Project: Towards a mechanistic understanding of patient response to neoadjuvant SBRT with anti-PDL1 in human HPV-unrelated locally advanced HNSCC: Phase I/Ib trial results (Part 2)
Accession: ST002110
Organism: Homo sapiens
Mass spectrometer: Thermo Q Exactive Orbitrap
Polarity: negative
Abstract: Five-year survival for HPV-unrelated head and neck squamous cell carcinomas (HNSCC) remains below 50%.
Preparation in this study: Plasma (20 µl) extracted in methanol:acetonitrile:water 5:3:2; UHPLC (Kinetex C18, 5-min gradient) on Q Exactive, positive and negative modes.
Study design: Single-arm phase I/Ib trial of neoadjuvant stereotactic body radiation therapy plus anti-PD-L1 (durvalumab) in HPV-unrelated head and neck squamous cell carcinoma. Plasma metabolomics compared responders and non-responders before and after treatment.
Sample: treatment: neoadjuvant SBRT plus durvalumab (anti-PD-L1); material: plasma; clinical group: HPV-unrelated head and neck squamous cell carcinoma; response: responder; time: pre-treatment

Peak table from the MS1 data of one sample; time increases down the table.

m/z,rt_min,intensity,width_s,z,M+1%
91.930,1.69,1.4e4,39,-,-
126.018,1.69,1.4e4,52,-,-
214.948,1.69,1.2e4,8,-,-
100.963,1.69,1.2e4,6,-,-
190.928,1.69,1.1e4,31,-,-
93.027,1.69,1.1e4,47,-,-
203.990,1.69,1.1e4,6,-,-
156.040,1.69,9.9e3,37,-,-
178.948,1.69,9.7e3,19,-,-
142.995,1.69,8.7e3,13,-,-
119.946,1.69,8.6e3,12,-,-
144.029,1.69,8.0e3,13,-,-
226.965,1.69,7.9e3,15,-,-
218.006,1.69,7.9e3,10,-,-
106.013,1.69,7.8e3,44,-,-
89.924,1.69,7.7e3,40,-,-
210.900,1.69,7.7e3,37,-,-
192.964,1.69,7.6e3,24,-,-
140.070,1.69,7.1e3,17,-,-
125.023,1.69,6.9e3,15,-,-
248.960,1.69,6.7e3,5,-,-
194.056,1.69,6.2e3,13,-,-
327.072,1.69,5.7e3,4,-,-
128.009,1.69,5.2e3,13,-,-
90.018,1.70,3.7e4,43,-,-
227.916,1.70,1.6e4,44,-,-
180.972,1.70,1.5e4,6,-,-
84.020,1.70,1.3e4,10,-,-
78.917,1.70,1.1e4,55,-,-
115.989,1.70,9.9e3,24,-,-
171.001,1.70,8.0e3,6,-,-
144.040,1.70,7.4e3,33,-,-
151.025,1.70,7.2e3,3,-,-
240.981,1.70,6.7e3,9,-,-
130.956,1.70,6.6e3,6,-,-
172.141,1.70,6.1e3,22,-,-
159.040,1.70,6.0e3,16,-,-
118.028,1.70,5.5e3,20,-,-
169.122,1.70,5.3e3,23,-,-
134.046,1.72,2.8e4,3,-,-
130.086,1.72,2.1e4,2,-,-
145.061,1.72,2.0e4,4,-,-
110.035,1.73,1.4e5,50,-,-
424.198,1.73,1.3e5,2,-,-
100.039,1.73,6.7e4,46,-,-
283.082,1.73,5.8e4,2,-,-
131.070,1.73,5.1e4,3,-,-
140.045,1.73,5.1e4,47,-,-
98.034,1.73,4.1e4,53,-,-
65.997,1.73,4.0e4,53,-,-
164.071,1.73,4.0e4,2,-,-
144.922,1.73,3.5e4,4,-,-
164.045,1.73,3.1e4,53,-,-
104.024,1.73,2.8e4,13,-,-
92.973,1.73,2.8e4,34,-,-
94.028,1.73,2.5e4,7,-,-
115.005,1.73,2.4e4,33,-,-
81.044,1.73,2.2e4,8,-,-
231.937,1.73,1.9e4,2,-,-
111.055,1.73,1.9e4,12,-,-
114.038,1.73,1.6e4,42,-,-
193.072,1.73,1.3e4,24,-,-
108.044,1.73,1.2e4,14,-,-
163.039,1.73,1.2e4,3,-,-
204.066,1.74,1.6e5,2,-,-
137.023,1.74,1.2e5,2,-,-
148.050,1.74,9.1e4,4,-,-
116.049,1.74,8.5e4,2,-,-
246.075,1.74,6.8e4,1,-,-
142.065,1.74,6.4e4,2,-,-
287.044,1.74,6.3e4,2,-,-
185.081,1.74,5.4e4,5,-,-
160.934,1.74,5.2e4,3,-,-
186.113,1.74,5.0e4,2,-,-
100.932,1.74,3.8e4,2,-,-
193.050,1.74,3.4e4,1,-,-
229.108,1.74,3.3e4,4,-,-
196.024,1.74,2.5e4,2,-,-
244.931,1.74,2.4e4,29,-,-
156.066,1.74,1.9e4,7,-,-
259.119,1.74,1.9e4,5,-,-
144.044,1.74,1.7e4,1,-,-
141.066,1.74,1.5e4,7,-,-
157.122,1.74,1.4e5,64,-,-
143.070,1.74,1.4e5,3,-,-
190.948,1.74,1.2e5,1,-,-
225.059,1.74,1.2e5,1,-,-
302.660,1.74,6.9e4,1,2,38
539.250,1.74,6.8e4,1,-,-
171.138,1.74,6.5e4,37,-,-
232.059,1.74,6.1e4,1,-,-
243.123,1.74,5.8e4,3,-,-
327.652,1.74,4.4e4,1,-,-
227.092,1.74,4.3e4,3,-,-
273.107,1.74,4.1e4,1,-,-
369.155,1.74,3.4e4,1,-,-
215.009,1.74,2.9e4,5,-,-
133.039,1.74,2.8e4,13,-,-
241.108,1.74,2.5e4,6,-,-
273.134,1.74,2.4e4,5,-,-
127.075,1.74,2.2e4,9,-,-
285.134,1.74,2.0e4,6,-,-
164.034,1.74,1.9e4,2,-,-
258.143,1.74,1.7e4,4,-,-
167.070,1.74,1.4e4,3,-,-
125.054,1.74,1.1e4,5,-,-
143.107,1.75,1.0e5,37,-,-
155.070,1.75,8.8e4,2,-,-
105.044,1.75,6.0e4,13,-,-
385.169,1.75,5.5e4,2,-,-
114.933,1.75,4.8e4,40,-,-
357.141,1.75,3.4e4,1,-,-
245.139,1.75,3.4e4,7,-,-
294.812,1.75,2.3e4,35,-,-
215.092,1.75,2.1e4,4,-,-
124.039,1.75,1.7e4,25,-,-
141.054,1.75,1.7e4,14,-,-
134.024,1.75,1.6e4,2,-,-
166.050,1.75,1.6e4,2,-,-
92.032,1.75,1.5e4,9,-,-
126.055,1.75,1.5e4,6,-,-
288.619,1.75,1.2e5,1,-,-
309.101,1.75,1.1e5,2,-,-
254.994,1.75,1.1e5,1,-,-
541.265,1.75,8.1e4,2,1,32
481.244,1.75,7.1e4,1,-,-
258.171,1.75,5.7e4,3,-,-
387.185,1.75,3.3e4,2,-,-
301.130,1.75,3.1e4,3,-,-
198.113,1.75,2.7e4,2,-,-
116.024,1.75,2.6e4,12,-,-
176.071,1.75,2.6e4,2,-,-
125.096,1.75,2.6e4,2,-,-
99.007,1.75,2.4e4,12,-,-
162.019,1.75,2.3e4,3,-,-
155.107,1.75,1.9e4,9,-,-
227.201,1.75,1.7e4,31,-,-
207.926,1.75,1.6e4,32,-,-
96.044,1.75,1.5e4,8,-,-
89.013,1.75,1.5e4,13,-,-
272.151,1.75,1.3e4,3,-,-
257.139,1.76,1.3e5,4,-,-
192.082,1.76,1.3e5,2,-,-
226.017,1.76,1.3e5,2,-,-
146.960,1.76,1.1e5,4,-,-
221.094,1.76,1.0e5,1,-,-
164.926,1.76,7.6e4,5,-,-
153.091,1.76,6.0e4,2,-,-
269.103,1.76,5.6e4,2,-,-
145.086,1.76,5.6e4,6,-,-
197.081,1.76,5.1e4,3,-,-
261.134,1.76,4.7e4,3,-,-
242.943,1.76,3.9e4,3,-,-
96.055,1.76,2.5e4,8,-,-
160.953,1.76,2.4e4,6,-,-
127.039,1.76,2.4e4,22,-,-
313.166,1.76,1.9e4,5,-,-
148.918,1.76,1.8e4,6,-,-
158.126,1.76,1.7e4,8,-,-
267.124,1.76,1.5e4,4,-,-
146.938,1.76,1.5e4,3,-,-
244.155,1.76,1.3e4,4,-,-
343.176,1.76,1.3e4,4,-,-
123.044,1.76,1.1e4,4,-,-
259.155,1.77,1.3e5,3,1,14
245.012,1.77,1.2e5,2,-,-
130.065,1.77,1.1e5,2,1,18
172.993,1.77,1.1e5,5,-,-
383.153,1.77,9.7e4,1,-,-
200.128,1.77,8.7e4,2,-,-
234.976,1.77,8.6e4,5,-,-
271.155,1.77,6.9e4,5,-,-
235.973,1.77,6.8e4,5,-,-
148.039,1.77,6.4e4,2,-,-
177.967,1.77,5.4e4,5,-,-
221.957,1.77,5.0e4,4,-,-
207.941,1.77,4.3e4,5,-,-
192.928,1.77,3.9e4,4,-,-
236.971,1.77,3.4e4,5,-,-
165.055,1.77,3.1e4,6,-,-
241.057,1.77,2.6e4,3,-,-
284.187,1.77,2.6e4,2,-,-
166.923,1.77,2.5e4,5,-,-
227.041,1.77,2.5e4,3,-,-
122.023,1.77,2.4e4,36,-,-
181.086,1.77,2.2e4,7,-,-
317.161,1.77,2.0e4,2,-,-
147.920,1.77,1.8e4,2,-,-
222.955,1.77,1.6e4,4,-,-
121.064,1.77,1.1e5,2,-,-
511.291,1.77,5.2e4,2,-,-
199.090,1.77,3.3e4,2,-,-
194.923,1.77,1.4e4,7,-,-
627.375,1.78,1.1e5,1,1,37
231.123,1.78,9.0e4,2,-,-
413.200,1.78,7.9e4,2,-,-
244.985,1.78,3.6e4,2,-,-
231.160,1.78,2.4e4,5,-,-
180.989,1.78,2.3e4,2,-,-
161.063,1.78,1.6e4,2,-,-
